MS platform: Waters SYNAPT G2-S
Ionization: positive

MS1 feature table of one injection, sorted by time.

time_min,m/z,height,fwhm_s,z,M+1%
6.29,421.2697,2.4e3,17,-,-
6.29,750.5593,2.3e3,17,-,-
6.29,627.2896,2.2e3,12,-,-
6.29,779.1496,1.3e3,58,-,-
6.29,550.6335,1.2e3,41,-,-
6.29,137.2598,1.1e3,17,-,-
6.29,526.2527,9.8e2,41,-,-
6.29,705.1288,9.3e2,38,-,-
6.29,343.2622,8.4e2,21,-,-
6.35,120.0192,8.5e3,17,-,-
6.35,563.2960,8.2e3,17,-,-
6.35,422.1003,6.7e3,17,-,-
6.35,153.0408,5.0e3,17,-,-
6.35,504.2697,5.0e3,41,1,28
6.35,637.2711,4.3e3,26,1,32
6.35,575.1228,3.6e3,17,-,-
6.35,327.1408,3.0e3,29,-,-
6.35,135.0665,2.6e3,17,-,-
6.35,601.2743,2.6e3,21,-,-
6.35,182.0674,2.5e3,24,-,-
6.35,537.1659,1.8e3,29,-,-
6.43,555.2925,8.2e3,24,-,-
6.43,537.2805,7.1e3,16,1,37
6.43,235.0137,5.8e3,21,-,-
6.43,635.1336,4.9e3,21,-,-
6.43,635.0603,4.1e3,21,-,-
6.43,619.0860,3.4e3,21,-,-
6.43,581.1308,2.9e3,17,-,-
6.43,328.1746,2.8e3,24,-,-
6.43,219.0364,2.6e3,21,-,-
6.43,651.0350,2.2e3,29,-,-
6.43,597.1046,2.2e3,29,-,-
6.43,367.0556,2.1e3,29,-,-
6.43,346.9972,1.8e3,38,-,-
6.43,603.1117,1.6e3,17,-,-
6.43,775.3695,1.3e3,33,-,-
6.43,731.3442,1.3e3,24,-,-
6.43,137.2800,1.1e3,29,-,-
6.43,307.6111,1.1e3,21,-,-
6.49,290.1964,7.5e3,21,1,14
6.49,313.0514,4.0e3,38,-,-
6.49,611.2570,3.8e3,12,-,-
6.49,595.2824,2.8e3,12,1,38
6.49,599.2652,2.2e3,17,-,-
6.49,687.3185,1.6e3,38,-,-
6.55,173.0808,8.7e3,21,-,-
6.55,430.2941,8.6e3,24,1,27
6.55,176.0375,3.7e3,16,-,-
6.55,511.2141,2.9e3,16,-,-
6.55,467.1872,2.7e3,21,-,-
6.55,308.2178,2.6e3,33,-,-
6.55,488.2978,2.4e3,50,-,-
6.55,717.3663,1.6e3,17,-,-
6.55,326.3765,1.6e3,29,-,-
6.55,759.5695,1.2e3,46,-,-
6.55,664.4553,1.1e3,71,-,-
6.55,399.2692,8.1e2,38,-,-
6.55,128.9860,6.9e2,21,-,-
6.55,446.2587,5.9e2,16,-,-
6.63,204.0333,6.6e3,17,-,-
6.63,264.0539,5.8e3,17,-,-
6.63,241.9978,5.5e3,14,-,-
6.63,149.0597,5.0e3,17,-,-
6.63,379.1349,3.7e3,17,-,-
6.63,423.1617,3.6e3,24,-,-
6.63,315.1118,3.5e3,14,-,-
6.63,359.2385,2.0e3,24,-,-
6.63,482.2888,1.8e3,21,-,-
6.63,303.1696,1.8e3,22,-,-
6.63,464.2822,1.7e3,29,-,-
6.63,470.2642,1.7e3,22,-,-
6.63,288.1800,1.7e3,21,-,-
6.63,686.1896,1.6e3,29,-,-
6.63,398.1732,1.5e3,21,-,-
6.63,597.3651,1.4e3,26,-,-
6.63,525.3710,1.4e3,47,-,-
6.63,836.2344,8.9e2,42,-,-
6.63,415.2522,7.3e2,21,-,-
6.69,645.3301,8.6e3,17,-,-
6.69,191.0848,7.9e3,17,-,-
6.69,694.1459,7.3e3,21,-,-
6.69,185.0978,7.3e3,26,1,18
6.69,319.2408,6.9e3,24,-,-
6.69,710.1197,4.5e3,21,-,-
6.69,542.2513,4.1e3,17,-,-
6.69,623.3442,3.8e3,14,-,-
6.69,678.1726,3.8e3,17,-,-
6.69,633.3022,3.1e3,17,1,48
6.69,282.0485,3.1e3,33,-,-
6.69,209.1317,2.8e3,24,-,-
6.69,141.0667,2.3e3,17,-,-
6.69,266.0736,2.2e3,21,-,-
6.69,721.5021,2.1e3,26,-,-
6.69,547.3524,1.8e3,22,-,-
6.69,555.3087,1.8e3,17,-,-
6.69,758.5710,1.4e3,29,-,-
6.69,126.0231,1.4e3,17,-,-
6.69,523.3554,1.1e3,59,-,-
6.77,142.0651,8.0e3,17,-,-
6.77,179.0676,7.2e3,29,-,-
